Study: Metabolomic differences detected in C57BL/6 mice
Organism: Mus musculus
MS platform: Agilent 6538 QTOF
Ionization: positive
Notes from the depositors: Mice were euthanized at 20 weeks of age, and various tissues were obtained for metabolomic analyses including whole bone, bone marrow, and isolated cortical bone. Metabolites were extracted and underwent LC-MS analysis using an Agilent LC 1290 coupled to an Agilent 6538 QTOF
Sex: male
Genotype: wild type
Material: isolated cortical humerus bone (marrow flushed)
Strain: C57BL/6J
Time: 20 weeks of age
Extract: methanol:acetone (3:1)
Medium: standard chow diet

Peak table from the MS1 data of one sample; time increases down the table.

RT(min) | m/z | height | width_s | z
19.12 | 126.965 | 2.4e3 | 19 | -
19.12 | 138.097 | 2.1e3 | 20 | -
19.12 | 150.912 | 2.1e3 | 29 | -
19.14 | 158.972 | 3.1e3 | 25 | -
19.14 | 99.998 | 1.7e3 | 26 | -
19.16 | 125.091 | 1.9e3 | 15 | -
19.19 | 124.963 | 5.1e3 | 236 | -
19.19 | 133.924 | 3.5e3 | 90 | -
19.19 | 137.962 | 3.1e3 | 34 | -
19.19 | 342.231 | 1.4e3 | 38 | -
19.21 | 116.973 | 4.3e3 | 114 | -
19.21 | 175.915 | 2.1e3 | 53 | -
19.21 | 152.901 | 2.1e3 | 84 | -
19.26 | 145.925 | 2.1e3 | 23 | -
19.26 | 134.887 | 1.9e3 | 14 | -
19.26 | 138.101 | 1.9e3 | 22 | -
19.28 | 158.976 | 2.5e3 | 8 | -
19.30 | 120.964 | 7.7e3 | 34 | -
19.30 | 168.951 | 3.5e3 | 68 | -
19.30 | 285.276 | 2.3e3 | 31 | -
19.32 | 301.134 | 1.5e3 | 19 | -
19.35 | 111.940 | 2.7e3 | 8 | -
19.35 | 121.964 | 1.8e3 | 20 | -
19.37 | 105.008 | 1.5e3 | 31 | -
19.41 | 115.956 | 1.0e4 | 193 | -
19.41 | 136.057 | 3.6e3 | 173 | -
19.44 | 111.943 | 2.7e3 | 20 | -
19.44 | 102.053 | 2.6e3 | 69 | -
19.44 | 114.088 | 1.7e3 | 29 | -
19.46 | 149.901 | 2.1e3 | 42 | -
19.46 | 220.932 | 1.4e3 | 10 | -
19.48 | 285.271 | 2.0e3 | 25 | -
19.51 | 158.976 | 3.0e3 | 11 | -
19.57 | 193.991 | 2.0e3 | 30 | -
19.64 | 158.972 | 3.2e3 | 30 | -
19.64 | 138.101 | 2.0e3 | 12 | -
19.66 | 217.097 | 4.1e3 | 56 | -
19.66 | 137.962 | 2.7e3 | 18 | -
19.71 | 285.276 | 1.9e3 | 12 | -
19.73 | 102.937 | 4.0e3 | 183 | -
19.78 | 226.948 | 1.9e3 | 35 | -
19.78 | 215.083 | 1.5e3 | 26 | -
19.80 | 100.953 | 9.0e3 | 10 | -
19.80 | 261.122 | 3.3e3 | 12 | -
19.80 | 134.891 | 2.1e3 | 10 | -
19.80 | 109.099 | 1.7e3 | 22 | -
19.82 | 120.968 | 6.2e3 | 11 | -
19.82 | 136.996 | 6.0e3 | 8 | -
19.85 | 214.915 | 3.1e3 | 19 | -
19.87 | 148.906 | 1.4e3 | 15 | -
19.89 | 117.931 | 3.7e3 | 193 | -
19.89 | 158.976 | 2.5e3 | 15 | -
19.89 | 191.952 | 1.6e3 | 10 | -
19.91 | 243.936 | 1.5e3 | 23 | -
19.98 | 102.053 | 2.4e3 | 19 | -
19.98 | 152.901 | 1.7e3 | 20 | -
19.98 | 193.991 | 1.4e3 | 14 | -
20.03 | 120.964 | 5.7e3 | 54 | -
20.03 | 231.905 | 1.5e3 | 25 | -
20.03 | 160.176 | 1.4e3 | 11 | -
20.05 | 130.922 | 4.2e3 | 139 | -
20.07 | 168.933 | 2.6e3 | 12 | -
20.07 | 150.929 | 1.8e3 | 15 | -
20.16 | 124.959 | 3.9e3 | 11 | -
20.19 | 126.124 | 2.1e3 | 27 | -
20.19 | 285.276 | 1.8e3 | 18 | -
20.23 | 220.932 | 1.6e3 | 30 | -
20.23 | 126.961 | 1.6e3 | 18 | -
20.25 | 285.271 | 2.2e3 | 19 | -
20.28 | 137.958 | 2.7e3 | 18 | -
20.28 | 150.912 | 1.6e3 | 14 | -
20.30 | 161.977 | 2.0e3 | 143 | -
20.30 | 239.234 | 1.6e3 | 12 | -
20.30 | 133.008 | 1.4e3 | 42 | -
20.32 | 100.928 | 8.4e3 | 86 | -
20.32 | 141.957 | 7.0e3 | 10 | -
20.32 | 176.926 | 5.4e3 | 155 | -
20.32 | 149.905 | 1.8e3 | 27 | -
20.35 | 244.910 | 2.2e3 | 8 | -
20.35 | 226.948 | 1.9e3 | 40 | -
20.41 | 116.973 | 2.6e3 | 8 | -
20.41 | 193.991 | 2.1e3 | 30 | -
20.46 | 214.915 | 3.2e3 | 30 | -
20.46 | 156.957 | 1.4e3 | 14 | -
20.48 | 111.940 | 2.1e3 | 64 | -
20.48 | 217.949 | 1.6e3 | 15 | -
20.53 | 158.972 | 2.8e3 | 41 | -
20.57 | 168.951 | 2.5e3 | 67 | -
20.57 | 240.953 | 1.9e3 | 23 | -
20.57 | 178.024 | 1.5e3 | 52 | -
20.59 | 116.973 | 3.0e3 | 16 | -
20.59 | 305.239 | 1.6e3 | 19 | -
20.66 | 209.978 | 1.5e3 | 12 | -
20.69 | 217.103 | 4.2e3 | 38 | -
20.73 | 217.954 | 1.6e3 | 14 | -
20.75 | 149.042 | 2.0e3 | 57 | -
20.78 | 158.972 | 2.6e3 | 10 | -
20.78 | 137.958 | 2.4e3 | 10 | -
20.80 | 195.909 | 4.0e3 | 168 | -
20.80 | 285.271 | 2.0e3 | 11 | -
20.82 | 120.968 | 4.6e3 | 14 | -
20.87 | 158.976 | 3.2e3 | 20 | -
20.87 | 285.276 | 1.8e3 | 7 | -
20.87 | 245.095 | 1.5e3 | 46 | -
20.89 | 217.097 | 3.0e3 | 19 | 1
20.89 | 128.069 | 1.5e3 | 15 | -
20.94 | 214.915 | 2.5e3 | 14 | -
20.94 | 138.097 | 1.8e3 | 26 | -
20.94 | 240.953 | 1.4e3 | 23 | -
20.96 | 136.927 | 5.7e3 | 87 | -
20.96 | 120.964 | 5.6e3 | 33 | -
20.98 | 158.972 | 3.3e3 | 14 | -
20.98 | 111.943 | 2.0e3 | 50 | -
20.98 | 109.099 | 2.0e3 | 20 | -
20.98 | 126.124 | 1.6e3 | 23 | -
21.00 | 161.977 | 1.7e3 | 44 | -
21.00 | 111.940 | 1.7e3 | 35 | -
21.05 | 217.103 | 4.2e3 | 12 | -
21.07 | 102.053 | 1.9e3 | 53 | -
21.12 | 116.928 | 2.8e3 | 23 | -
21.14 | 301.134 | 1.7e3 | 99 | -
21.16 | 1221.974 | 2.2e3 | 260 | 1
21.16 | 153.000 | 1.5e3 | 27 | -
21.19 | 134.940 | 1.9e3 | 8 | -
21.23 | 353.263 | 3.1e3 | 108 | -
21.23 | 158.976 | 2.5e3 | 5 | -
21.23 | 425.210 | 2.1e3 | 30 | -
21.23 | 150.929 | 1.8e3 | 30 | -
21.25 | 297.164 | 1.7e3 | 33 | -
21.28 | 257.242 | 4.4e3 | 330 | -
21.30 | 130.998 | 3.3e3 | 20 | -
21.30 | 413.261 | 3.1e3 | 203 | -
21.30 | 269.129 | 1.5e3 | 69 | -
21.34 | 285.271 | 3.3e3 | 27 | 1
21.34 | 193.991 | 1.9e3 | 42 | -
21.39 | 217.097 | 4.7e3 | 44 | -
21.43 | 217.103 | 4.6e3 | 10 | -
21.46 | 137.106 | 2.7e3 | 8 | -
21.57 | 231.905 | 1.4e3 | 30 | -
21.62 | 295.147 | 3.2e3 | 35 | -
21.62 | 381.291 | 1.7e3 | 82 | -
21.73 | 100.953 | 6.5e3 | 41 | -
21.73 | 111.940 | 2.3e3 | 23 | -
21.75 | 353.263 | 2.3e3 | 30 | -
21.84 | 217.103 | 4.6e3 | 15 | -
21.84 | 148.110 | 2.1e3 | 29 | -
21.87 | 110.056 | 1.7e3 | 22 | -
21.96 | 164.925 | 6.6e3 | 30 | -
22.00 | 532.844 | 2.6e3 | 16 | -
22.00 | 334.879 | 1.8e3 | 18 | -
22.03 | 420.853 | 4.6e3 | 16 | -
22.03 | 590.809 | 3.5e3 | 16 | -
22.03 | 507.825 | 1.8e3 | 16 | -
22.03 | 297.164 | 1.7e3 | 34 | -
22.03 | 818.711 | 1.5e3 | 15 | -
22.03 | 395.830 | 1.5e3 | 16 | -
22.05 | 362.897 | 6.9e3 | 19 | -
22.05 | 335.872 | 5.9e3 | 18 | -
22.05 | 250.900 | 4.5e3 | 20 | -
22.05 | 733.737 | 2.2e3 | 14 | -
22.05 | 478.807 | 1.9e3 | 14 | -
22.05 | 617.824 | 1.7e3 | 14 | -
22.05 | 223.878 | 1.6e3 | 23 | -
22.05 | 650.763 | 1.6e3 | 15 | -
22.05 | 154.056 | 1.5e3 | 19 | -
22.07 | 362.890 | 6.4e3 | 16 | -
22.07 | 505.829 | 4.2e3 | 14 | -
22.07 | 675.778 | 2.5e3 | 12 | -
22.07 | 563.787 | 2.4e3 | 16 | -
22.07 | 337.870 | 2.0e3 | 14 | -
22.07 | 393.833 | 1.9e3 | 19 | -
22.07 | 252.893 | 1.6e3 | 16 | -
22.07 | 422.846 | 1.6e3 | 16 | -
22.07 | 354.840 | 1.5e3 | 15 | -
22.07 | 592.806 | 1.5e3 | 20 | -
22.09 | 192.941 | 6.5e3 | 20 | -
22.09 | 447.872 | 4.1e3 | 12 | -
22.09 | 165.922 | 2.6e3 | 23 | -
22.09 | 422.854 | 1.8e3 | 14 | -
22.09 | 123.939 | 1.7e3 | 15 | -
22.09 | 439.812 | 1.6e3 | 15 | -
22.09 | 413.891 | 1.5e3 | 33 | -
22.12 | 277.917 | 7.3e3 | 18 | -
22.12 | 308.853 | 2.7e3 | 25 | -
22.12 | 565.788 | 1.7e3 | 15 | -
22.12 | 480.811 | 1.5e3 | 14 | -
22.14 | 161.101 | 2.6e3 | 19 | -
22.14 | 260.925 | 2.3e3 | 25 | -
22.14 | 310.855 | 2.2e3 | 20 | -
22.14 | 269.860 | 1.8e3 | 11 | -
22.14 | 133.072 | 1.7e3 | 20 | -
22.16 | 174.143 | 4.3e3 | 50 | -
22.16 | 153.116 | 2.9e3 | 31 | -
22.16 | 167.917 | 1.4e3 | 25 | -
22.16 | 173.076 | 1.4e3 | 45 | -
22.18 | 142.945 | 1.6e3 | 23 | -
22.21 | 147.087 | 1.2e4 | 35 | -
22.21 | 233.906 | 3.0e3 | 12 | -
22.21 | 318.884 | 2.0e3 | 19 | -
22.21 | 180.147 | 1.7e3 | 20 | -
22.23 | 189.134 | 2.2e3 | 26 | -
22.23 | 175.118 | 2.2e3 | 18 | -
22.23 | 259.108 | 2.1e3 | 20 | -
22.23 | 215.083 | 2.1e3 | 16 | -
22.23 | 453.157 | 1.8e3 | 11 | -
22.23 | 415.208 | 1.5e3 | 34 | -
22.23 | 146.081 | 1.5e3 | 14 | -
22.25 | 217.103 | 1.2e4 | 15 | -
22.25 | 192.155 | 7.2e3 | 98 | 1
22.25 | 158.066 | 2.9e3 | 23 | -
22.27 | 437.190 | 1.0e4 | 29 | -
22.27 | 305.154 | 5.3e3 | 15 | -
22.27 | 262.129 | 2.1e3 | 22 | -
22.30 | 169.983 | 2.6e3 | 22 | -
22.30 | 215.119 | 2.0e3 | 25 | -
22.30 | 233.072 | 1.5e3 | 22 | -
22.32 | 217.097 | 1.1e4 | 41 | -
22.32 | 118.120 | 8.8e3 | 80 | -
22.32 | 245.095 | 3.0e3 | 151 | -
22.32 | 213.139 | 2.3e3 | 27 | -
22.32 | 464.885 | 1.8e3 | 20 | -
22.34 | 453.164 | 3.1e3 | 12 | 1
22.34 | 172.089 | 2.1e3 | 35 | -
22.34 | 338.337 | 2.0e3 | 27 | -
22.37 | 291.110 | 1.5e3 | 14 | -
22.39 | 438.187 | 3.7e3 | 31 | 1
22.39 | 206.890 | 1.9e3 | 64 | -
22.39 | 590.835 | 1.9e3 | 14 | -
22.39 | 273.160 | 1.6e3 | 20 | -
22.39 | 317.116 | 1.5e3 | 60 | -
22.41 | 550.620 | 5.9e3 | 44 | 1
22.41 | 198.125 | 4.4e3 | 16 | -
22.41 | 453.157 | 3.6e3 | 10 | 1
22.41 | 437.867 | 3.0e3 | 42 | -
22.41 | 282.277 | 2.4e3 | 16 | -
22.41 | 301.895 | 1.4e3 | 34 | -
22.41 | 165.135 | 1.4e3 | 20 | -
22.43 | 305.154 | 6.2e3 | 117 | -
22.43 | 175.118 | 3.5e3 | 7 | -
22.43 | 369.880 | 2.1e3 | 38 | -
22.43 | 369.258 | 2.0e3 | 5 | -
22.43 | 532.869 | 1.5e3 | 11 | -
22.46 | 184.883 | 7.0e3 | 41 | 1
22.46 | 362.917 | 5.1e3 | 10 | -
22.46 | 104.954 | 3.6e3 | 8 | -
22.46 | 199.125 | 1.6e3 | 19 | -
22.46 | 218.103 | 1.5e3 | 80 | -
22.48 | 200.950 | 9.1e3 | 15 | -
22.48 | 163.125 | 2.2e3 | 37 | -
22.48 | 573.840 | 2.0e3 | 50 | -
22.48 | 332.325 | 1.8e3 | 64 | -
22.48 | 523.597 | 1.7e3 | 23 | -
22.48 | 333.150 | 1.5e3 | 26 | -
22.50 | 243.936 | 1.3e4 | 52 | -
22.50 | 162.992 | 2.9e3 | 18 | -
22.52 | 176.141 | 4.0e3 | 11 | -
22.52 | 583.873 | 3.6e3 | 84 | -
22.52 | 285.329 | 2.8e3 | 57 | -
22.52 | 453.164 | 2.3e3 | 10 | -
22.52 | 215.139 | 1.8e3 | 16 | -
22.55 | 311.923 | 2.5e3 | 38 | -
22.55 | 252.871 | 2.0e3 | 30 | -
22.55 | 494.558 | 1.6e3 | 40 | -
22.57 | 104.958 | 4.3e3 | 144 | -
22.57 | 556.856 | 3.6e3 | 12 | -
22.57 | 641.825 | 2.7e3 | 19 | -
22.57 | 213.144 | 2.2e3 | 26 | -
22.57 | 489.882 | 2.2e3 | 38 | -
22.57 | 761.829 | 2.0e3 | 80 | -
22.57 | 708.504 | 1.5e3 | 61 | -
22.59 | 176.062 | 4.1e3 | 30 | -
22.59 | 162.996 | 3.1e3 | 5 | -
22.59 | 522.586 | 2.9e3 | 49 | -
22.59 | 787.831 | 2.7e3 | 90 | -
22.59 | 505.852 | 2.2e3 | 35 | -
22.59 | 668.853 | 2.1e3 | 19 | -
22.59 | 421.896 | 1.8e3 | 35 | -
22.59 | 600.869 | 1.6e3 | 19 | -
22.62 | 641.833 | 2.7e3 | 11 | -
22.62 | 163.130 | 1.9e3 | 8 | -
22.62 | 462.862 | 1.9e3 | 34 | -
22.62 | 288.150 | 1.6e3 | 10 | -
22.62 | 696.640 | 1.5e3 | 23 | -
22.62 | 208.886 | 1.5e3 | 38 | -
22.62 | 643.826 | 1.4e3 | 12 | -
22.64 | 379.913 | 2.7e3 | 42 | -
22.64 | 625.863 | 2.5e3 | 22 | -
22.64 | 709.819 | 2.4e3 | 20 | -
22.64 | 845.790 | 1.9e3 | 65 | -
22.64 | 282.271 | 1.8e3 | 40 | -
22.66 | 447.894 | 4.2e3 | 71 | -
22.66 | 259.108 | 3.1e3 | 29 | -
22.66 | 651.855 | 2.7e3 | 76 | -
22.66 | 530.855 | 2.1e3 | 31 | -
22.68 | 200.945 | 1.2e4 | 22 | -
22.68 | 744.839 | 3.0e3 | 19 | -
22.68 | 693.843 | 2.9e3 | 37 | -
22.68 | 557.874 | 2.7e3 | 40 | -
22.68 | 295.147 | 2.4e3 | 12 | -
22.68 | 410.847 | 1.8e3 | 20 | -
22.68 | 872.812 | 1.6e3 | 54 | -
22.68 | 802.797 | 1.5e3 | 23 | -
22.71 | 104.104 | 1.2e4 | 74 | 1
22.71 | 478.838 | 1.8e3 | 48 | -
22.71 | 844.775 | 1.6e3 | 35 | -
22.73 | 702.850 | 6.0e3 | 26 | -
22.73 | 268.257 | 2.3e3 | 40 | -
22.73 | 296.289 | 2.2e3 | 95 | -
22.73 | 116.106 | 2.1e3 | 12 | -
22.73 | 161.101 | 2.0e3 | 22 | -
22.73 | 546.823 | 1.9e3 | 71 | -
22.73 | 273.160 | 1.9e3 | 30 | -
22.73 | 870.780 | 1.7e3 | 12 | -
22.73 | 141.134 | 1.5e3 | 10 | -
22.75 | 362.917 | 1.2e4 | 10 | -
22.75 | 420.882 | 6.3e3 | 26 | -
22.75 | 404.912 | 5.7e3 | 23 | -
22.75 | 855.818 | 2.9e3 | 98 | -
22.75 | 913.778 | 1.8e3 | 61 | 1
22.75 | 394.883 | 1.6e3 | 14 | -
22.75 | 354.892 | 1.6e3 | 30 | -
22.77 | 515.882 | 2.9e3 | 74 | -
22.77 | 709.810 | 2.6e3 | 20 | -
22.77 | 410.854 | 1.9e3 | 16 | -
22.77 | 786.835 | 1.9e3 | 12 | -
22.77 | 291.110 | 1.7e3 | 44 | -
22.80 | 200.950 | 1.2e4 | 23 | -
22.80 | 744.848 | 3.5e3 | 11 | -
22.80 | 368.417 | 2.8e3 | 84 | -
22.80 | 981.765 | 1.6e3 | 79 | 1
22.80 | 954.746 | 1.6e3 | 86 | -
22.80 | 355.279 | 1.5e3 | 22 | -
22.80 | 829.814 | 1.4e3 | 15 | -
22.82 | 218.915 | 7.8e3 | 101 | -
22.82 | 336.925 | 6.1e3 | 8 | -
22.82 | 259.114 | 2.0e3 | 22 | -
22.82 | 802.807 | 1.9e3 | 10 | -
22.82 | 342.862 | 1.4e3 | 31 | -
22.84 | 198.125 | 4.4e3 | 90 | -
22.84 | 598.842 | 3.3e3 | 86 | -
22.84 | 777.799 | 2.7e3 | 63 | -
22.84 | 412.844 | 1.6e3 | 37 | -
22.84 | 128.952 | 1.5e3 | 27 | -
22.87 | 777.808 | 2.1e3 | 15 | -
22.87 | 776.790 | 1.5e3 | 10 | -
22.89 | 682.794 | 2.1e3 | 41 | -
22.89 | 203.061 | 1.5e3 | 56 | -
22.91 | 394.876 | 2.1e3 | 20 | -
22.91 | 453.164 | 1.6e3 | 14 | -
22.93 | 719.843 | 2.8e3 | 116 | -
22.93 | 169.168 | 1.6e3 | 22 | -
22.93 | 600.877 | 1.5e3 | 15 | -
22.93 | 708.800 | 1.5e3 | 44 | -
22.93 | 369.258 | 1.4e3 | 19 | -
22.96 | 217.097 | 9.7e3 | 23 | -
22.96 | 625.854 | 2.9e3 | 41 | -
22.96 | 802.797 | 2.0e3 | 14 | -
22.96 | 282.277 | 1.6e3 | 18 | -
22.98 | 422.875 | 3.3e3 | 84 | -
22.98 | 818.770 | 1.8e3 | 52 | -
22.98 | 462.870 | 1.6e3 | 5 | -
22.98 | 413.261 | 1.5e3 | 8 | -
23.00 | 702.859 | 5.9e3 | 7 | -
23.00 | 410.847 | 2.6e3 | 18 | -
23.00 | 379.907 | 2.1e3 | 8 | -
23.00 | 505.852 | 1.4e3 | 25 | -
23.02 | 420.875 | 7.1e3 | 15 | -
23.02 | 109.081 | 2.4e3 | 52 | -
23.02 | 614.810 | 1.8e3 | 75 | -
23.02 | 752.785 | 1.6e3 | 16 | -
23.02 | 240.230 | 1.5e3 | 31 | -
23.02 | 522.594 | 1.4e3 | 14 | -
23.05 | 336.918 | 7.4e3 | 83 | -
23.05 | 530.847 | 2.2e3 | 26 | -
23.05 | 116.106 | 2.1e3 | 10 | -
23.05 | 489.882 | 1.7e3 | 26 | -
23.07 | 200.945 | 1.1e4 | 31 | -
23.07 | 898.783 | 1.6e3 | 53 | -
23.09 | 666.822 | 2.3e3 | 59 | -
23.09 | 410.854 | 1.8e3 | 10 | -
23.09 | 940.805 | 1.7e3 | 65 | -
23.09 | 306.158 | 1.5e3 | 40 | -
23.11 | 217.103 | 8.3e3 | 7 | -
23.11 | 420.882 | 7.8e3 | 7 | -
23.11 | 116.102 | 2.8e3 | 83 | -
23.11 | 923.804 | 2.4e3 | 82 | -
23.11 | 213.139 | 2.3e3 | 18 | -
23.11 | 886.757 | 1.9e3 | 59 | -
23.11 | 557.874 | 1.7e3 | 15 | -
23.14 | 854.812 | 2.1e3 | 110 | -
23.14 | 626.838 | 2.0e3 | 95 | -
23.14 | 462.862 | 1.7e3 | 16 | -
23.14 | 897.799 | 1.5e3 | 57 | -
23.16 | 404.912 | 5.6e3 | 10 | -
23.16 | 284.907 | 2.5e3 | 84 | -
23.16 | 762.809 | 2.2e3 | 87 | -
23.16 | 379.913 | 2.2e3 | 15 | -
23.16 | 106.955 | 2.1e3 | 11 | -
23.16 | 609.871 | 1.6e3 | 18 | -
23.16 | 296.002 | 1.5e3 | 15 | -
